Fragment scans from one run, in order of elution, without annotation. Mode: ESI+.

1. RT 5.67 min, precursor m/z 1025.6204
177.163;59
290.088;55
415.321;60
438.344;55
522.283;105
539.285;101
544.256;87
577.382;66
597.399;57
615.306;218
616.305;105
617.330;999
618.330;388
619.348;382
620.349;110
639.327;56
687.319;62
884.699;55

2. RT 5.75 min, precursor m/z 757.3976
84.089;87
159.098;82
184.074;228
204.096;55
211.112;66
219.074;65
287.138;67
291.155;61
299.140;999
335.220;215
358.208;55
462.264;103
467.263;69
475.167;646
512.313;57
565.117;66
583.246;107
757.392;175

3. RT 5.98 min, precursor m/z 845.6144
110.074;62
161.135;67
309.249;61
337.252;92
355.260;216
356.259;95
369.276;970
370.280;350
385.221;57
387.287;999
388.294;334
389.287;75
405.219;77
405.302;307
406.309;108
421.244;66
434.183;69
543.077;55

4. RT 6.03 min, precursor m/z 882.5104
104.111;98
120.083;27
184.074;153
437.196;56
438.199;21
468.305;999
469.270;24
469.309;194
470.318;40
505.230;22
564.305;57
565.299;35

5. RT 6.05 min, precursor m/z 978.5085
104.114;30
149.001;24
184.075;30
335.261;83
337.272;23
360.259;23
373.177;25
458.257;28
464.280;27
476.278;280
477.274;117
498.240;37
505.233;159
540.296;78
564.239;24
564.302;999
565.299;248
566.316;58

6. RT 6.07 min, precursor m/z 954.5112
104.110;94
129.108;41
184.075;230
185.076;56
335.255;52
457.238;48
476.273;118
481.151;44
481.234;230
482.228;53
494.326;42
516.307;115
518.318;77
519.325;59
532.285;54
540.305;999
541.306;308
542.317;147

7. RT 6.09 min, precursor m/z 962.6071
104.111;100
184.075;56
481.231;115
482.235;34
540.304;999
541.308;278
542.316;87
543.321;27

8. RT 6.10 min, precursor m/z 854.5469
86.102;153
104.111;406
119.089;141
281.136;57
317.099;49
369.276;116
415.210;449
416.220;90
437.190;611
445.286;93
446.290;68
457.232;58
468.304;51
481.230;468
516.313;80
540.302;999
541.308;399
542.305;180

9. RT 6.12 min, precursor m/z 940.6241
104.112;85
184.075;131
457.226;45
500.307;26
516.305;359
517.307;88
518.322;999
519.324;256
520.326;42
522.273;30

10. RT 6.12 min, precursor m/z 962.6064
104.112;221
184.075;165
481.232;93
482.240;31
524.311;25
540.305;999
541.308;209
542.321;939
543.323;261
544.330;41

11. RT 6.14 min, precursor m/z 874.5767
104.114;132
159.089;64
229.113;58
311.256;563
312.263;154
391.209;60
434.267;284
435.264;56
439.201;64
452.276;999
453.279;162
457.216;58
481.228;57
516.299;173
540.302;144
541.310;72
564.260;103
564.301;216

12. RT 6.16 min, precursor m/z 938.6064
104.111;76
457.229;82
516.305;999
517.308;221
518.318;123
519.318;26

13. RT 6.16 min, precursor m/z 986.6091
104.111;66
184.075;74
476.313;23
494.322;999
495.326;232
496.327;37
516.304;36
564.303;31
597.425;21

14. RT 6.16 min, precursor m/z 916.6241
104.112;50
184.075;109
476.311;35
494.322;999
495.324;282
496.329;48
516.301;59

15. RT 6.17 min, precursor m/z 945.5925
104.112;118
184.074;102
452.311;76
476.311;39
477.314;20
494.323;999
495.323;289
496.343;41
516.303;99
517.309;23
518.321;24

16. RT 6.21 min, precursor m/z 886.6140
104.110;48
184.074;118
476.310;34
494.322;999
495.325;249
496.328;49

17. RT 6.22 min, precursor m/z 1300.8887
104.112;44
171.148;29
494.329;111
516.154;22
516.303;999
517.309;257
518.309;32
519.337;24

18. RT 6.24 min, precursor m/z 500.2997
120.970;323
126.024;70
147.114;81
164.011;429
184.074;93
185.071;126
186.079;80
195.003;196
203.180;61
208.066;85
215.185;111
263.233;77
337.274;999
338.278;216
339.271;118
457.231;264
464.277;89
465.284;79

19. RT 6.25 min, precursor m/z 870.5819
337.272;999
338.276;205
339.277;30
478.290;233
479.295;72

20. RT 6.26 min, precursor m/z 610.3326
121.103;56
122.063;250
140.075;161
158.083;335
175.147;56
176.092;328
189.162;92
202.029;54
220.035;154
229.161;65
263.232;69
264.238;56
319.255;61
337.272;999
338.278;210
339.281;51
538.281;163
556.304;167

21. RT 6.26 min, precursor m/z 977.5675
104.112;135
184.073;112
337.272;960
338.277;281
361.272;551
362.273;135
457.234;180
458.241;61
478.290;376
479.296;99
494.326;162
495.330;159
496.323;116
500.274;999
501.277;218
502.286;270
516.311;53
542.318;79

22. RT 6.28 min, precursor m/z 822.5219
146.984;125
184.076;39
337.271;77
359.251;27
483.246;427
484.250;90
485.253;27
542.320;999
543.321;309
544.330;49

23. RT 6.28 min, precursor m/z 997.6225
184.074;602
185.075;30
482.321;77
494.322;65
495.325;21
520.337;999
521.341;250
522.342;46
542.316;20

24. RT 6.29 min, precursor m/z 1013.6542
104.110;75
184.074;972
185.077;50
361.265;29
476.309;48
482.328;38
494.321;916
495.324;290
496.329;58
502.321;45
520.338;999
521.342;298
522.344;53
534.348;35
542.320;88
543.329;42
623.445;31
1013.652;343

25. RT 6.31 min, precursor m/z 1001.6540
104.111;37
184.074;929
185.077;75
337.271;20
361.271;39
385.269;47
482.322;313
483.326;87
502.311;29
520.337;999
521.341;409
522.340;102
526.288;40
542.317;35
1001.657;82

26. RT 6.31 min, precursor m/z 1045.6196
184.075;880
185.077;85
186.078;21
520.338;999
521.340;416
522.343;168
523.350;23
542.318;169
543.320;52
544.337;370
545.342;126
546.343;29
566.322;86
568.338;111
569.342;34
1040.681;24
1041.672;82
1042.684;40

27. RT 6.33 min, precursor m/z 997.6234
184.074;501
185.077;30
478.289;31
520.337;999
521.340;272
522.343;43

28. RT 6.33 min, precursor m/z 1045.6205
184.072;737
185.075;56
478.290;27
507.240;24
520.331;116
521.336;51
542.314;45
544.332;109
545.334;32
550.319;26
566.314;166
567.319;49
568.331;999
569.336;320
570.335;65

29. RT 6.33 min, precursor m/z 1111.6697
184.074;999
185.076;70
337.272;49
478.289;79
520.341;63
542.319;162
543.323;50
544.338;626
545.340;153
566.321;207
568.335;538
569.338;181
570.349;63
590.319;143
591.333;47
634.335;68
1109.670;63
1111.669;181

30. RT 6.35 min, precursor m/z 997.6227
184.074;395
478.291;65
500.272;34
520.337;999
521.341;271
522.344;45
524.271;21

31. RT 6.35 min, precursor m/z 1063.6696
104.112;95
184.073;951
478.296;128
520.274;58
520.337;939
521.339;298
522.344;99
542.318;405
543.323;186
544.338;999
545.337;195
546.342;69
566.317;116
568.333;87
569.339;71
590.323;181
1061.657;92
1063.674;435

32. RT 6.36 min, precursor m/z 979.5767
216.062;38
337.271;204
338.277;66
361.271;265
362.273;71
457.232;27
460.281;134
461.286;27
478.290;753
479.294;207
480.293;46
484.280;126
485.284;35
500.271;255
501.276;56
502.290;999
503.295;269
504.298;54

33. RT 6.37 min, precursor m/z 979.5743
337.272;261
338.275;47
361.273;311
362.272;93
363.278;35
460.281;92
478.290;819
479.297;177
480.296;38
484.283;182
485.280;71
500.271;109
501.284;42
502.293;999
503.296;313
504.308;45
520.331;90
521.339;44

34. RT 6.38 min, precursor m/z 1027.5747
104.112;83
105.115;35
184.073;174
385.278;31
502.287;122
503.295;33
508.342;57
509.347;32
520.338;999
521.342;795
522.343;403
523.345;73
524.276;33
526.291;147
527.297;92
542.321;413
543.325;138
545.333;43

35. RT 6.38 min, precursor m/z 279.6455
95.088;62
104.111;370
112.992;145
125.004;143
131.011;94
154.945;58
159.049;53
162.945;101
163.017;79
166.988;62
172.950;113
180.961;54
184.076;999
185.086;55
190.961;137
198.964;139
216.980;323
228.978;136

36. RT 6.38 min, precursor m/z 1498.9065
520.335;999
521.341;431
522.345;64
544.374;39
545.350;45
997.625;134
998.625;97
1021.627;151
1022.649;52
1039.676;104
1039.747;37
1040.681;75
1498.923;42

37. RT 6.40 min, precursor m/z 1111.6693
104.111;211
184.075;110
520.338;88
526.318;23
542.320;200
543.319;63
544.337;999
545.343;311
546.343;67
566.321;92
568.337;886
569.342;293
570.344;58
590.318;145
591.321;46
647.439;34
1109.652;64
1111.668;352

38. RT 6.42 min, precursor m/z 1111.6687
104.111;190
184.074;107
520.334;163
521.340;49
542.320;390
543.325;106
544.337;999
545.340;317
546.346;78
566.321;175
567.321;76
568.339;845
569.342;302
570.346;58
590.319;275
591.325;90
1109.653;113
1111.671;390

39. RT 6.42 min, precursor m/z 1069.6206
104.112;270
184.075;288
520.336;793
521.339;504
522.341;219
542.314;349
543.324;120
544.335;999
545.340;590
546.343;318
547.344;68
566.320;135
568.336;542
569.338;161
590.315;99
591.319;94
1064.665;72
1065.682;165

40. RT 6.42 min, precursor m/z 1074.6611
104.109;116
454.291;152
478.288;256
520.339;999
521.341;464
542.316;864
544.338;993
545.341;440
546.351;172
566.320;326
567.323;116
568.342;530
569.344;398
570.353;124
590.317;207
1062.660;165
1063.681;150
1064.696;94

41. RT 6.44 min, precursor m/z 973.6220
104.110;55
184.073;107
313.276;30
502.326;24
520.339;999
521.341;298
522.343;46
542.319;29

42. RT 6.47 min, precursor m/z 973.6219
104.111;47
184.074;999
185.078;62
459.247;46
496.339;906
497.342;215
498.343;53
502.324;27
518.318;171
519.330;57
520.339;638
521.342;274
522.347;33

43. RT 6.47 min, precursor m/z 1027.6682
104.112;139
184.075;527
459.252;55
496.338;467
497.342;231
498.337;56
508.338;364
509.342;66
518.320;999
519.321;248
520.337;741
521.336;182
530.330;105
542.319;285
543.331;104
544.329;59
1013.659;59
1027.675;93

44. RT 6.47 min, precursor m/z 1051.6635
104.110;244
184.074;922
459.245;73
478.299;102
496.337;999
497.348;359
508.326;102
509.344;92
518.322;695
519.323;239
520.337;364
521.335;187
530.311;113
542.320;415
543.325;151
544.334;266
566.307;115
590.307;76

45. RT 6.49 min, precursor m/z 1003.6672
104.110;63
184.074;999
185.078;57
459.249;53
496.337;978
497.342;390
498.346;43
506.359;67
508.338;329
509.342;86
518.319;361
519.323;69
520.337;80
542.320;61
544.339;111
566.306;31
991.680;49
1003.674;106

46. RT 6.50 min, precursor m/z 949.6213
104.110;36
184.074;999
185.078;77
313.275;21
478.333;54
496.337;923
497.343;200
498.347;34
518.327;58
542.311;20

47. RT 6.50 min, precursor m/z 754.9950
102.062;32
104.110;47
146.984;29
184.074;999
185.078;108
239.238;29
314.280;31
459.241;152
467.355;31
478.315;40
496.336;821
497.342;193
498.340;38
518.322;794
518.386;27
519.320;207
520.317;42
664.282;26

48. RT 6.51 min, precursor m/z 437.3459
95.090;120
112.090;131
113.091;37
115.091;78
116.073;239
130.100;76
147.118;37
158.094;604
159.097;40
175.120;738
263.236;37
334.313;43
377.316;61
378.298;221
379.295;68
420.319;152
421.320;38
437.347;999

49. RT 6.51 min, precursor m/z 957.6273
104.111;52
184.074;999
185.076;58
186.077;54
313.274;50
363.287;47
454.290;43
496.337;950
497.342;231
500.269;40
502.287;65
508.335;56
518.318;166
519.326;42
520.338;99
521.331;41
542.326;31
568.353;33

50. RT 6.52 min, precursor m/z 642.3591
104.113;53
106.067;47
122.064;87
134.059;59
140.072;87
151.077;103
152.073;201
188.091;430
189.095;43
206.102;176
220.037;180
294.075;84
339.287;999
340.290;223
341.291;49
540.303;99
558.316;302
559.315;46

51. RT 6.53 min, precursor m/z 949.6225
184.075;743
185.079;38
313.276;22
454.289;29
478.331;32
496.338;999
497.341;252
498.257;21
498.343;38

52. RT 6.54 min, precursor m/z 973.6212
104.110;38
184.075;135
454.291;38
459.246;33
476.274;37
496.339;37
502.326;26
518.320;181
519.321;42
520.261;22
520.337;999
521.341;268
522.346;46

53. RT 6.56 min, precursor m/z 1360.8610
313.272;22
436.279;40
454.290;999
455.295;230
456.295;39
907.579;193
908.581;111
909.582;25

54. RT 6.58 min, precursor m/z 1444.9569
496.340;50
991.674;999
992.676;509
993.675;164
994.683;26

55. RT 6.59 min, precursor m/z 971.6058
104.111;178
184.074;71
459.244;79
478.335;22
496.338;999
497.342;198
518.321;745
519.321;162
520.335;122
521.352;22

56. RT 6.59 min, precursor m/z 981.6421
459.231;35
478.323;26
496.274;49
496.339;601
497.342;203
498.345;95
518.246;42
518.317;999
519.322;183
520.309;35
600.448;23
971.609;20
972.608;24
973.599;37

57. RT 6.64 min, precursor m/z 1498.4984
496.335;194
497.339;47
518.318;24
991.669;999
992.540;22
992.669;475
993.684;145
994.656;28
994.709;27
1017.693;109
1018.694;35

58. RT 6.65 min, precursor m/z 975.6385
104.112;44
184.074;169
478.322;29
496.337;999
497.341;287
498.342;39
518.320;54
519.322;21
522.355;149
523.358;56

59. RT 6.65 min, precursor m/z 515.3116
104.111;330
146.984;77
313.273;54
459.245;999
460.248;64

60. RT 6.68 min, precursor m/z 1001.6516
104.111;111
184.074;561
185.077;48
339.286;29
459.245;70
478.324;42
480.305;77
496.336;999
497.340;180
498.343;31
502.290;40
518.318;568
519.322;241
520.332;235
521.335;79
522.352;951
523.355;246
524.355;32

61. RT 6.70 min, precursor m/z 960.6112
216.062;24
308.290;23
339.285;352
340.289;92
419.252;36
462.294;189
463.296;51
480.304;999
481.307;274
482.310;48

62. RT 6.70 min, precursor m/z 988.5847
104.111;54
184.074;92
339.287;121
340.289;39
462.294;59
480.306;277
481.309;69
496.337;999
497.339;196
502.282;25
510.351;24
518.317;60
519.319;24
599.435;24

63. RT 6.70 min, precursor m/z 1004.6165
104.111;37
184.075;253
339.288;34
480.307;40
496.341;290
497.346;65
504.345;26
518.320;31
520.336;40
521.344;38
522.357;999
523.358;370
524.365;68

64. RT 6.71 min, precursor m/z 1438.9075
462.297;29
480.305;999
481.309;256
482.312;38
496.337;159
497.341;33
502.290;23
518.315;22
520.340;27
522.352;220
523.357;45
959.609;194
960.609;97
961.620;34

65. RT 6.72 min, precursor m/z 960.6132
104.110;43
184.075;90
216.063;24
339.287;307
340.290;69
419.255;34
462.296;189
463.300;46
480.306;999
481.309;276
482.313;52
482.358;21
504.343;22
520.337;24
522.353;983
523.356;308
524.360;52

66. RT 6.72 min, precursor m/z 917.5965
198.056;27
216.063;44
266.281;51
284.291;28
308.293;22
339.287;522
340.290;120
419.255;49
420.282;39
438.296;538
439.297;115
440.303;26
462.294;258
463.299;65
480.305;999
481.307;294
482.317;45
544.330;22

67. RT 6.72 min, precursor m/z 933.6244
104.110;36
184.074;101
454.290;22
478.323;34
480.308;32
496.337;999
497.339;265
498.344;44

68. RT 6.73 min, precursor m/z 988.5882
104.111;92
184.074;92
185.076;25
339.289;76
462.298;45
478.320;49
480.303;131
481.309;42
496.336;999
497.337;194
502.287;32
510.352;24
518.318;48
522.354;214
523.356;57
544.336;112
545.341;23
599.438;29

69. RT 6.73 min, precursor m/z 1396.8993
438.296;92
480.306;479
481.307;134
482.316;23
518.312;20
519.318;28
520.342;26
522.354;999
523.356;257
524.359;38
544.329;36
918.590;25
959.616;40
960.612;35

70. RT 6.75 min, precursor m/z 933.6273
104.111;108
184.074;159
478.339;34
496.336;999
497.340;333
498.341;72
522.354;97
523.349;34
544.339;31

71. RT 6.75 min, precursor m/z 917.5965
104.112;53
155.013;89
184.078;56
339.287;416
340.286;130
395.251;44
396.307;37
421.287;35
438.294;460
439.298;108
462.297;187
480.307;999
481.316;230
482.315;116
482.357;46
497.337;51
522.355;182
523.353;54

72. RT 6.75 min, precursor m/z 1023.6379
104.110;163
184.075;168
485.261;54
496.338;293
497.339;312
498.340;137
499.344;40
504.348;33
518.322;70
522.353;679
523.358;346
524.357;190
544.334;999
545.336;333
546.347;66
1018.697;48
1019.691;218
1020.683;64

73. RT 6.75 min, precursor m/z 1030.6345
104.110;89
184.074;114
496.334;38
504.349;21
510.358;21
518.318;34
522.352;999
523.356;342
524.359;59
544.336;241
545.339;107

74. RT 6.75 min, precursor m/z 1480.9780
496.338;51
522.352;999
523.348;319
524.374;47
544.363;29
1001.673;193
1001.748;33
1002.659;179
1002.721;51
1003.653;56
1017.680;35
1021.721;27
1041.677;29
1043.696;434
1044.720;230
1045.706;103
1048.641;27

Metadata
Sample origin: Mus musculus
Mass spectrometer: maXis 4G
Sample: treatment: taurocholic acid gavage; extract: methanol-water (7:3); material: duodenum
Title: Bile acids gavage experiment
Keywords: bile acids, mice
